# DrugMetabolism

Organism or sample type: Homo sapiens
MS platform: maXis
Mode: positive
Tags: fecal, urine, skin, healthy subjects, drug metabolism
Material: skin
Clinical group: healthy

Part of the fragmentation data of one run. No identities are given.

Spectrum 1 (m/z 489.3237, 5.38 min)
productMz = np.array([489.319, 413.328, 487.303, 487.364, 227.124, 486.352, 391.350, 195.126, 471.373, 167.107, 188.099, 133.097, 284.143, 211.092, 486.293, 145.095, 209.191, 123.116, 155.102, 287.027, 487.443, 95.045, 97.062, 109.098, 487.256, 85.092, 164.112, 271.173])
y = np.array([100, 92, 37, 29, 11, 9, 8, 7, 7, 7, 7, 6, 6, 5, 5, 5, 5, 4, 4, 4, 4, 4, 4, 4, 4, 4, 4, 4])

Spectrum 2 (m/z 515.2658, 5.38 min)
productMz = np.array([515.266, 513.360, 455.318, 398.268, 371.254, 397.271, 429.298, 313.215, 397.315, 372.261, 311.222, 415.277, 512.878, 386.246, 203.112, 257.186, 355.245, 175.108, 159.119, 364.146, 149.056, 207.029, 412.277, 411.310, 457.318, 434.186, 239.147, 267.171])
y = np.array([100, 49, 19, 9, 9, 9, 7, 7, 7, 6, 4, 4, 4, 4, 4, 4, 4, 3, 3, 3, 3, 3, 3, 3, 3, 3, 3, 3])

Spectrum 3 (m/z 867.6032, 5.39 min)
productMz = np.array([867.600, 551.328, 863.598, 864.518, 863.672, 545.344, 515.265, 552.329, 527.232, 863.546, 827.338, 864.031, 157.075, 858.819, 865.012, 292.132, 363.165, 864.719, 111.037, 864.460, 866.099, 163.102, 467.370, 493.368, 505.270, 592.286, 443.251, 863.750])
y = np.array([100, 3, 2, 2, 2, 2, 2, 1, 1, 1, 1, 1, 1, 1, 1, 1, 1, 1, 1, 1, 1, 1, 1, 1, 1, 1, 1, 1])

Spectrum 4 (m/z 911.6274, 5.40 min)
productMz = np.array([911.628, 881.947, 908.560, 513.362, 907.620, 413.325, 515.261, 585.453, 481.324, 909.188, 177.129, 891.555, 909.636, 576.837, 184.129, 466.147, 478.500, 384.332, 447.242, 455.270, 455.333, 907.666, 493.285, 515.233, 909.587, 449.193, 489.317, 514.348])
y = np.array([100, 8, 7, 6, 5, 4, 4, 4, 4, 4, 4, 4, 4, 4, 4, 4, 4, 4, 4, 4, 4, 4, 3, 3, 3, 3, 3, 3])

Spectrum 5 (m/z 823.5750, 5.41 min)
productMz = np.array([823.577, 820.622, 819.500, 515.267, 821.002, 821.545, 819.555, 821.839, 820.667, 337.100, 365.144, 819.593, 821.726, 820.542, 175.109, 443.334, 455.344, 291.212, 753.451, 495.356, 275.195, 449.343, 498.357, 537.803, 819.457, 820.477, 497.371, 173.133])
y = np.array([100, 2, 2, 2, 1, 1, 1, 1, 1, 1, 1, 1, 1, 1, 1, 1, 1, 1, 1, 1, 1, 1, 1, 1, 1, 1, 1, 1])

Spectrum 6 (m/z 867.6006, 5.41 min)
productMz = np.array([867.599, 551.319, 864.005, 863.556, 552.318, 515.262, 865.524, 863.737, 573.459, 506.368, 381.195, 516.255, 807.430, 429.272, 603.419, 369.307, 847.836, 347.259, 495.210, 864.544, 249.159, 359.234, 661.399, 496.353, 316.236, 117.087, 321.127, 335.269])
y = np.array([100, 17, 5, 4, 4, 3, 3, 2, 2, 2, 2, 2, 2, 2, 2, 2, 2, 2, 2, 2, 2, 2, 2, 2, 1, 1, 1, 1])

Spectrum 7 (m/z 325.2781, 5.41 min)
productMz = np.array([279.232, 153.126, 183.136, 251.239, 135.120, 280.233, 233.228, 269.132, 111.113, 289.319, 123.112, 261.231, 265.208, 154.129, 263.239, 97.098, 141.122, 167.135, 167.108, 144.094, 152.112, 155.107, 149.095, 155.121, 169.156, 219.205, 132.090, 152.092])
y = np.array([100, 55, 47, 45, 39, 25, 23, 18, 17, 16, 15, 14, 14, 13, 13, 12, 12, 12, 11, 11, 11, 10, 10, 10, 10, 10, 9, 9])

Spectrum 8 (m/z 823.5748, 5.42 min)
productMz = np.array([823.574, 497.357, 821.915, 511.354, 821.575, 820.551, 802.594, 819.546, 821.529, 425.236, 819.482, 347.252, 138.090, 455.334, 281.155, 368.241, 819.983, 193.120, 287.165, 579.310, 177.118, 295.214, 465.372, 820.647, 464.318, 557.227, 721.414, 134.084])
y = np.array([100, 2, 2, 2, 2, 2, 2, 2, 2, 1, 1, 1, 1, 1, 1, 1, 1, 1, 1, 1, 1, 1, 1, 1, 1, 1, 1, 1])

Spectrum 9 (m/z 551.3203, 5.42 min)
productMz = np.array([551.320, 549.377, 413.326, 549.327, 548.368, 515.337, 477.245, 497.335, 549.467, 414.321, 518.415, 261.161, 347.098, 295.152, 209.112, 231.122, 490.413, 220.206, 459.325, 548.120, 90.062, 193.088, 355.072, 479.799, 325.182, 339.292, 408.374, 501.296])
y = np.array([100, 25, 19, 15, 13, 9, 9, 6, 6, 6, 5, 5, 5, 5, 5, 4, 4, 4, 4, 4, 4, 4, 4, 4, 4, 4, 4, 4])

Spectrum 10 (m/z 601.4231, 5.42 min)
productMz = np.array([599.448, 117.085, 186.124, 215.143, 175.134, 598.493, 505.329, 598.404, 233.169, 599.902, 599.397, 356.126, 368.195, 176.146, 563.416, 81.026, 166.122, 405.196, 527.240, 153.085, 232.126, 99.078, 117.107, 598.836, 115.066, 185.096, 346.252, 389.208])
y = np.array([100, 56, 53, 53, 32, 20, 19, 19, 16, 15, 14, 13, 13, 13, 12, 12, 12, 12, 12, 12, 11, 10, 10, 10, 9, 9, 9, 9])

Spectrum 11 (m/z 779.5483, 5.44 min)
productMz = np.array([779.550, 775.469, 776.564, 776.434, 775.966, 775.554, 777.405, 777.521, 177.111, 463.334, 551.367, 776.635, 569.535, 427.958, 467.314, 777.570, 133.084, 406.246, 465.347, 365.141, 337.106, 317.248, 777.301, 685.513, 146.090, 407.252, 383.304, 237.143])
y = np.array([100, 3, 2, 2, 2, 2, 2, 2, 1, 1, 1, 1, 1, 1, 1, 1, 1, 1, 1, 1, 1, 1, 1, 1, 1, 1, 1, 1])

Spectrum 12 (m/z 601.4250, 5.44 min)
productMz = np.array([599.449, 175.135, 598.464, 186.123, 598.402, 117.084, 563.375, 366.142, 389.269, 101.091, 599.375, 81.028, 215.135, 418.222, 233.174, 302.217, 420.349, 425.342, 508.422, 289.148, 343.187, 413.152, 505.346, 599.332, 447.287, 235.132, 424.343])
y = np.array([100, 82, 79, 57, 53, 50, 48, 43, 41, 39, 38, 36, 35, 35, 33, 31, 30, 29, 29, 28, 27, 27, 26, 26, 25, 24, 23])

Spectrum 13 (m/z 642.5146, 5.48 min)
productMz = np.array([642.517, 133.085, 625.489, 89.056, 415.232, 227.127, 455.346, 581.461, 639.466, 639.376, 397.230, 458.351, 117.088, 626.432, 499.311, 639.039, 337.107, 483.245, 628.265, 521.325, 344.246, 179.128, 211.239, 221.137, 581.521, 186.127, 371.232, 639.008])
y = np.array([100, 44, 31, 29, 27, 25, 24, 24, 23, 22, 21, 19, 17, 16, 16, 15, 15, 14, 14, 14, 14, 13, 13, 13, 13, 13, 13, 13])

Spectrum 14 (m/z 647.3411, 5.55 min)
productMz = np.array([647.341, 337.105, 644.481, 527.395, 645.441, 265.106, 528.403, 645.385, 89.053, 644.893, 643.933, 191.105, 645.564, 567.388])
y = np.array([100, 4, 2, 2, 1, 1, 1, 1, 1, 1, 1, 1, 1, 1])

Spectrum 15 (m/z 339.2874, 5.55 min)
productMz = np.array([339.287, 337.108, 285.128, 167.129, 186.999, 194.162, 235.197, 311.058, 163.078, 210.194])
y = np.array([100, 83, 3, 3, 2, 2, 2, 2, 2, 2])

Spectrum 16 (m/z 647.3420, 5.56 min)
productMz = np.array([647.341, 337.106, 527.388, 567.447, 645.446, 644.458, 265.101, 285.282, 277.105])
y = np.array([100, 2, 2, 1, 1, 1, 1, 1, 1])

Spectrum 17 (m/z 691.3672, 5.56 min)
productMz = np.array([691.369, 688.509, 571.417, 689.465, 689.514, 572.428, 591.435, 143.103, 587.418, 190.098, 391.205, 688.821, 611.476, 689.739, 89.053, 240.255, 169.092, 240.129, 612.465, 687.495, 137.131, 688.458, 218.107, 430.295])
y = np.array([100, 3, 3, 2, 2, 1, 1, 1, 1, 1, 1, 1, 1, 1, 1, 1, 1, 1, 1, 1, 1, 1, 1, 1])

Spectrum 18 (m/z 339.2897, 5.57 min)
productMz = np.array([337.105, 339.288, 337.181, 111.076, 121.071, 271.096, 321.319, 253.151, 235.112, 337.238])
y = np.array([100, 26, 4, 2, 2, 2, 2, 2, 2, 2])

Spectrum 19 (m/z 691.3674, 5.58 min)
productMz = np.array([691.368, 571.415, 688.495, 689.488, 689.450, 687.510, 572.420])
y = np.array([100, 2, 1, 1, 1, 1, 1])

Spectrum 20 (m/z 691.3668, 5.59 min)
productMz = np.array([691.367, 571.412, 689.481, 611.470, 572.437])
y = np.array([100, 2, 1, 1, 1])

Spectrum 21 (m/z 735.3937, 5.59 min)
productMz = np.array([735.392, 615.446, 733.541, 732.518, 731.508, 616.455, 381.294, 634.453, 733.395, 655.504, 733.491, 365.143, 731.445, 347.192, 647.293, 209.188, 419.266, 688.283, 337.108, 409.767, 677.493, 383.331, 186.124, 294.173, 329.157, 616.500, 311.103, 480.767])
y = np.array([100, 2, 2, 2, 1, 1, 1, 1, 1, 1, 1, 1, 1, 1, 1, 1, 1, 1, 1, 1, 1, 1, 1, 1, 1, 1, 1, 1])

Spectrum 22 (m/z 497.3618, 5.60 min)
productMz = np.array([381.278, 497.362, 382.280, 439.319, 495.347, 423.292, 479.372, 395.295, 494.576, 480.437, 440.323, 157.080, 495.289, 253.103, 383.288, 251.129, 265.241, 495.426, 222.231, 435.244, 280.259, 95.082, 102.057, 227.128, 355.207, 195.100, 341.212, 494.334])
y = np.array([100, 71, 28, 23, 22, 16, 7, 6, 6, 6, 6, 6, 6, 5, 5, 5, 5, 5, 4, 4, 4, 4, 4, 4, 4, 4, 4, 4])

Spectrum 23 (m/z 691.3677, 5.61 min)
productMz = np.array([691.368, 611.477, 571.419, 689.489, 687.483, 688.467, 177.114])
y = np.array([100, 2, 2, 1, 1, 1, 1])

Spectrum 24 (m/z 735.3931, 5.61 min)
productMz = np.array([735.393, 615.443, 732.537, 733.502, 634.446, 635.469, 733.538, 655.502, 733.446, 616.440, 731.514, 732.444, 731.483, 732.477, 461.295, 633.473, 733.391, 337.105, 663.554])
y = np.array([100, 3, 1, 1, 1, 1, 1, 1, 1, 1, 1, 1, 1, 1, 1, 1, 1, 1, 1])

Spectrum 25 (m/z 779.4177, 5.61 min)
productMz = np.array([779.418, 337.104, 659.469, 777.572, 776.521, 777.535, 679.493, 775.527, 678.481, 337.133, 465.695, 777.476, 660.471, 677.485, 777.416, 467.355, 768.458, 263.141, 247.817, 775.179, 465.285, 184.069, 261.116, 335.177, 758.576, 271.078, 349.162, 525.369])
y = np.array([100, 4, 4, 3, 3, 2, 2, 2, 1, 1, 1, 1, 1, 1, 1, 1, 1, 1, 1, 1, 1, 1, 1, 1, 1, 1, 1, 1])

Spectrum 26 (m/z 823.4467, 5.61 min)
productMz = np.array([823.447, 819.573, 821.589, 821.496, 365.136, 820.555, 821.550, 819.529, 721.509, 349.267, 703.516, 117.090, 820.705, 511.385, 703.476, 722.507, 477.330, 413.224, 419.066, 285.298, 820.461, 821.052, 458.808, 768.469, 190.134, 551.264, 743.558, 819.428])
y = np.array([100, 4, 4, 4, 3, 3, 3, 3, 3, 2, 2, 2, 2, 2, 2, 2, 2, 2, 2, 1, 1, 1, 1, 1, 1, 1, 1, 1])

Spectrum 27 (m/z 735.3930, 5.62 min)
productMz = np.array([735.393, 732.528, 732.496, 615.452, 655.503, 656.492, 634.460, 733.466, 635.454, 731.492, 616.447, 411.369, 177.108, 193.118, 634.512])
y = np.array([100, 2, 2, 1, 1, 1, 1, 1, 1, 1, 1, 1, 1, 1, 1])

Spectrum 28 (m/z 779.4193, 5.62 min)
productMz = np.array([779.419, 659.465, 337.098, 776.516, 678.484, 777.522, 660.471, 775.548, 777.559, 679.464, 699.517, 677.473, 439.359, 108.080, 302.203, 776.135, 331.271, 195.114, 415.283, 777.455, 418.365, 458.362, 467.817, 777.404, 309.235, 777.158, 184.071, 190.118])
y = np.array([100, 2, 2, 2, 2, 2, 2, 2, 1, 1, 1, 1, 1, 1, 1, 1, 1, 1, 1, 1, 1, 1, 1, 1, 1, 1, 1, 1])

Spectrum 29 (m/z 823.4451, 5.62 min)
productMz = np.array([823.446, 821.595, 820.542, 722.513, 819.533, 819.487, 117.088, 821.534, 349.275, 723.481, 166.127, 820.608, 233.167, 365.139, 696.726, 821.692, 240.150, 479.362, 802.650, 216.169, 523.375, 743.553, 754.913, 821.253, 687.505, 695.451, 591.379, 813.204])
y = np.array([100, 4, 3, 2, 2, 2, 2, 2, 2, 2, 2, 2, 1, 1, 1, 1, 1, 1, 1, 1, 1, 1, 1, 1, 1, 1, 1, 1])

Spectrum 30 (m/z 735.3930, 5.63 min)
productMz = np.array([735.393, 615.443, 733.491, 655.509, 616.454, 731.509, 732.509, 733.532, 309.132, 732.464, 733.444, 365.128, 656.510])
y = np.array([100, 2, 2, 1, 1, 1, 1, 1, 1, 1, 1, 1, 1])

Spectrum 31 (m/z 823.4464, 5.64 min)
productMz = np.array([823.446, 703.490, 722.516, 821.543, 821.598, 819.525, 820.536, 819.577, 820.588, 743.553, 365.136, 253.133, 721.509, 235.144, 463.313, 479.365, 440.999, 609.725, 653.436, 820.447, 419.233, 673.379, 819.464, 233.072, 688.488, 137.095, 501.369, 516.268])
y = np.array([100, 5, 4, 4, 3, 3, 3, 3, 2, 2, 2, 1, 1, 1, 1, 1, 1, 1, 1, 1, 1, 1, 1, 1, 1, 1, 1, 1])

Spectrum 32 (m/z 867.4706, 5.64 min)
productMz = np.array([867.470, 865.611, 766.539, 863.586, 747.516, 865.803, 398.288, 481.362, 133.071, 850.691, 864.550, 787.566, 640.794, 864.616, 689.361, 691.467, 865.557, 841.504, 576.390, 789.580, 827.500, 447.293, 487.366, 549.340, 561.364, 863.361, 863.875, 202.167])
y = np.array([100, 4, 4, 4, 3, 2, 2, 2, 2, 2, 2, 2, 2, 2, 2, 2, 1, 1, 1, 1, 1, 1, 1, 1, 1, 1, 1, 1])

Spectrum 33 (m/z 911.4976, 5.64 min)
productMz = np.array([911.495, 456.371, 909.644, 478.362, 908.659, 810.555, 907.626, 549.390, 811.562, 908.608, 907.550, 909.144, 879.062, 831.617, 177.110, 874.350, 410.769, 635.558, 908.540, 223.086, 125.092, 422.249, 436.311, 467.296, 673.252, 810.699, 411.386, 263.038])
y = np.array([100, 18, 13, 8, 6, 6, 5, 4, 4, 4, 4, 4, 4, 3, 3, 3, 3, 3, 3, 3, 3, 3, 3, 3, 3, 3, 3, 3])

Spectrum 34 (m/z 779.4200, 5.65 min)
productMz = np.array([779.419, 659.468, 776.516, 775.524, 699.544, 679.494, 660.469, 678.478, 777.504, 776.563, 89.054, 465.339, 467.807, 777.547, 478.342, 525.851, 730.216, 222.078, 479.235, 190.104, 764.600, 337.104, 409.762, 380.747, 520.636, 661.492, 211.138, 371.087])
y = np.array([100, 3, 3, 2, 2, 2, 1, 1, 1, 1, 1, 1, 1, 1, 1, 1, 1, 1, 1, 1, 1, 1, 1, 1, 1, 1, 1, 1])

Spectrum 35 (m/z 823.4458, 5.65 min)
productMz = np.array([823.442, 365.136, 821.594, 820.528, 743.516, 722.514, 117.086, 819.504, 704.508, 640.560, 478.352, 723.530, 821.002, 366.146, 513.346, 703.497, 383.156, 770.783, 794.780, 704.462, 819.320, 179.069, 383.317, 235.129, 548.348, 562.367, 723.492, 163.113])
y = np.array([100, 6, 6, 3, 3, 3, 2, 2, 2, 2, 2, 2, 2, 2, 2, 2, 1, 1, 1, 1, 1, 1, 1, 1, 1, 1, 1, 1])

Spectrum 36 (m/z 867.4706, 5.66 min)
productMz = np.array([867.472, 863.559, 864.584, 766.542, 582.710, 477.419, 201.156, 864.546, 865.594, 787.594, 865.568, 301.859, 814.160, 253.146, 746.138, 819.478, 321.248, 864.175, 864.734, 375.206, 425.320, 529.341, 621.430, 721.493, 765.508, 767.532, 161.054, 227.158])
y = np.array([100, 4, 4, 3, 2, 2, 2, 2, 2, 2, 2, 2, 2, 2, 2, 2, 2, 2, 1, 1, 1, 1, 1, 1, 1, 1, 1, 1])

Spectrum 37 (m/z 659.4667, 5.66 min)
productMz = np.array([186.121, 215.145, 401.219, 657.470, 117.085, 227.128, 389.247, 157.120, 244.167, 483.360, 302.714, 383.201, 233.178, 323.741, 273.182, 506.337, 124.076, 213.114, 157.084, 387.237, 302.206, 505.330, 447.292, 656.471, 622.444, 158.137, 620.391, 436.353])
y = np.array([100, 90, 61, 57, 49, 47, 46, 41, 37, 35, 32, 32, 30, 27, 27, 27, 24, 24, 24, 23, 23, 23, 22, 21, 21, 20, 20, 20])

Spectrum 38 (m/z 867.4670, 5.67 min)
productMz = np.array([867.474, 863.595, 863.552, 864.579, 766.531, 135.111, 441.244, 787.586, 865.472, 117.084, 865.622, 413.382, 399.240, 265.159, 362.310, 747.506, 165.082, 177.122, 865.570, 445.262, 843.889, 381.295, 403.245, 448.749, 759.655, 863.917, 225.142, 653.512])
y = np.array([100, 7, 6, 6, 6, 5, 4, 3, 3, 3, 3, 3, 3, 2, 2, 2, 2, 2, 2, 2, 2, 2, 2, 2, 2, 2, 2, 2])

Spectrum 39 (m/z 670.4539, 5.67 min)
productMz = np.array([670.453, 507.422, 589.434, 667.502, 227.126, 441.229, 667.425, 667.784, 583.411, 667.307, 586.427, 589.388, 667.554, 539.294, 438.892, 638.501, 667.836, 271.124, 425.350, 508.409, 117.091, 340.247, 668.476, 173.072, 263.116, 414.086, 186.121, 209.118])
y = np.array([100, 21, 16, 14, 10, 8, 8, 8, 7, 7, 6, 6, 6, 5, 5, 5, 5, 4, 4, 4, 4, 4, 4, 4, 4, 4, 4, 4])

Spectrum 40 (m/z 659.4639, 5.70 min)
productMz = np.array([186.123, 215.142, 157.098, 657.490, 117.087, 175.130, 302.210, 659.461, 505.333, 185.114, 115.074, 99.077, 244.168, 447.293, 331.224, 273.195, 81.027, 389.253, 563.392, 656.490, 429.294, 233.169, 656.863, 101.092, 214.138, 311.191, 622.419, 217.106])
y = np.array([100, 98, 55, 52, 50, 44, 36, 35, 33, 32, 30, 29, 25, 25, 24, 23, 21, 21, 19, 18, 17, 16, 16, 15, 15, 15, 15, 13])

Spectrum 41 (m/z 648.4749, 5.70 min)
productMz = np.array([117.088, 337.107, 175.130, 233.173, 137.104, 108.081, 204.153, 115.071, 166.128, 146.112, 291.214, 645.455, 645.377, 262.196, 483.349, 646.485, 646.437, 648.467, 645.326, 215.153, 286.262, 262.710, 485.339, 195.802, 236.947, 366.139, 338.117, 646.391])
y = np.array([100, 100, 62, 61, 54, 41, 40, 34, 29, 25, 21, 20, 18, 17, 15, 15, 13, 13, 10, 9, 9, 9, 9, 9, 9, 8, 8, 8])

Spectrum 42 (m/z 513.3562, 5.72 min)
productMz = np.array([513.360, 211.095, 203.178, 191.178, 511.399, 297.221, 453.377, 339.243, 123.039, 189.161, 311.236, 298.224, 355.262, 192.180, 263.194, 217.136, 298.208, 173.070, 454.379, 413.243, 123.079, 510.591, 109.099, 510.249, 133.095, 234.072, 153.052, 245.103])
y = np.array([100, 80, 71, 68, 63, 57, 53, 45, 44, 37, 31, 29, 29, 27, 23, 21, 21, 20, 20, 20, 19, 19, 18, 18, 18, 17, 16, 16])

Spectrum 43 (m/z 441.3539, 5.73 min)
productMz = np.array([441.356, 423.327, 217.116, 439.336, 397.350, 109.062, 153.169, 151.097, 263.138, 301.252, 424.238, 233.155, 241.192, 405.308, 175.072, 162.127, 361.273, 185.127, 239.236, 238.055, 199.145, 240.233, 261.183, 426.874, 193.153, 283.243, 381.314, 149.098])
y = np.array([100, 5, 5, 5, 4, 4, 4, 4, 4, 4, 4, 4, 4, 4, 4, 3, 3, 3, 3, 3, 3, 3, 3, 3, 3, 3, 3, 3])

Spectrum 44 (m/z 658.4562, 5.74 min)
productMz = np.array([655.436, 117.088, 655.932, 656.448, 175.131, 81.025, 243.154, 185.112, 387.240, 157.123, 115.072, 301.193, 215.143, 273.197, 233.175, 99.077, 244.162, 563.396, 156.090, 291.228, 186.119, 231.167, 247.827, 157.103, 267.166, 561.345, 173.116, 101.092])
y = np.array([100, 62, 60, 43, 36, 35, 35, 34, 31, 29, 28, 26, 26, 26, 22, 20, 19, 19, 19, 18, 18, 17, 17, 16, 16, 16, 16, 16])

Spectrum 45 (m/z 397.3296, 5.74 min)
productMz = np.array([397.328, 395.369, 337.106, 395.305, 239.091, 377.333, 133.098, 243.192, 264.281, 236.251, 379.331, 115.051, 121.101, 213.167, 363.176, 183.117, 381.315, 109.098, 159.115, 254.200, 95.079, 97.060, 173.133, 181.093, 208.077, 263.168, 263.058, 149.124])
y = np.array([100, 14, 11, 11, 8, 8, 7, 7, 6, 6, 6, 6, 6, 5, 5, 5, 5, 5, 5, 5, 5, 5, 5, 5, 5, 5, 5, 4])

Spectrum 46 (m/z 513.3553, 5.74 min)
productMz = np.array([513.352, 297.223, 123.038, 298.223, 510.594, 511.371, 203.180, 339.233, 510.378, 498.396, 191.178, 125.121, 397.268, 494.391, 239.128, 340.234, 355.259, 81.029, 235.072, 255.083, 211.090, 153.047, 198.190, 283.186, 331.226, 81.065, 217.961, 354.301])
y = np.array([100, 79, 39, 37, 28, 24, 23, 23, 18, 17, 15, 13, 12, 12, 12, 12, 12, 11, 11, 10, 10, 10, 9, 8, 8, 8, 8, 8])

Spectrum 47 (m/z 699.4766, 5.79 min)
productMz = np.array([699.477, 696.418, 227.132, 509.383, 696.492, 697.528, 696.598, 681.488, 311.292, 228.128, 697.146, 697.590, 435.344, 537.301, 617.501, 696.796, 337.110, 149.126, 529.318, 203.131, 355.079, 436.346, 111.076, 379.195, 669.858, 117.081, 696.695, 697.474])
y = np.array([100, 8, 7, 5, 4, 4, 4, 4, 4, 3, 3, 3, 3, 3, 3, 3, 3, 2, 2, 2, 2, 2, 2, 2, 2, 2, 2, 2])

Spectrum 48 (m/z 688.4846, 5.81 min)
productMz = np.array([686.457, 117.087, 686.957, 186.127, 244.164, 99.075, 389.252, 447.292, 679.460, 175.136, 115.074, 621.417, 273.188, 563.375, 505.335, 215.146, 688.476, 233.174, 685.497, 685.433, 101.092, 157.097, 355.066, 185.113, 564.387, 680.458, 313.195, 302.210])
y = np.array([100, 90, 72, 69, 63, 50, 50, 48, 46, 45, 41, 38, 37, 34, 30, 30, 26, 26, 25, 24, 23, 23, 22, 21, 21, 19, 19, 18])

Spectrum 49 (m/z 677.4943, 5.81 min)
productMz = np.array([175.130, 365.136, 166.125, 233.173, 108.081, 262.194, 137.103, 117.087, 337.103, 204.152, 675.474, 157.119, 291.214, 195.149, 115.064, 425.322, 232.168, 674.423, 242.183, 87.040, 224.168, 366.136, 481.372, 674.499, 234.177, 349.259, 235.116, 674.404])
y = np.array([100, 71, 67, 67, 58, 48, 46, 45, 45, 40, 38, 29, 27, 26, 19, 17, 17, 14, 13, 13, 13, 12, 12, 12, 11, 11, 10, 10])

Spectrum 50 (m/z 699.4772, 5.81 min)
productMz = np.array([699.475, 697.492, 697.000, 175.130, 157.097, 337.099, 331.222, 186.122, 483.369, 679.486, 696.620, 423.201, 215.148, 356.071, 563.365, 645.462, 563.908, 677.450, 85.093, 493.302, 617.613, 651.488, 91.055, 696.473, 155.108, 327.184, 697.590, 430.297])
y = np.array([100, 6, 6, 2, 2, 2, 2, 2, 2, 2, 2, 2, 2, 2, 2, 2, 1, 1, 1, 1, 1, 1, 1, 1, 1, 1, 1, 1])

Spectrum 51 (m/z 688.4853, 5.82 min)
productMz = np.array([186.122, 215.143, 686.450, 686.956, 273.187, 244.166, 117.088, 447.293, 175.131, 157.099, 99.076, 233.174, 505.332, 621.414, 302.209, 115.073, 563.376, 387.239, 685.502, 157.119, 291.216, 390.254, 206.139, 680.464, 685.442, 81.028, 214.137, 243.159])
y = np.array([100, 71, 66, 60, 46, 44, 40, 35, 34, 33, 28, 26, 25, 25, 23, 20, 19, 17, 17, 17, 15, 15, 15, 14, 14, 14, 14, 13])
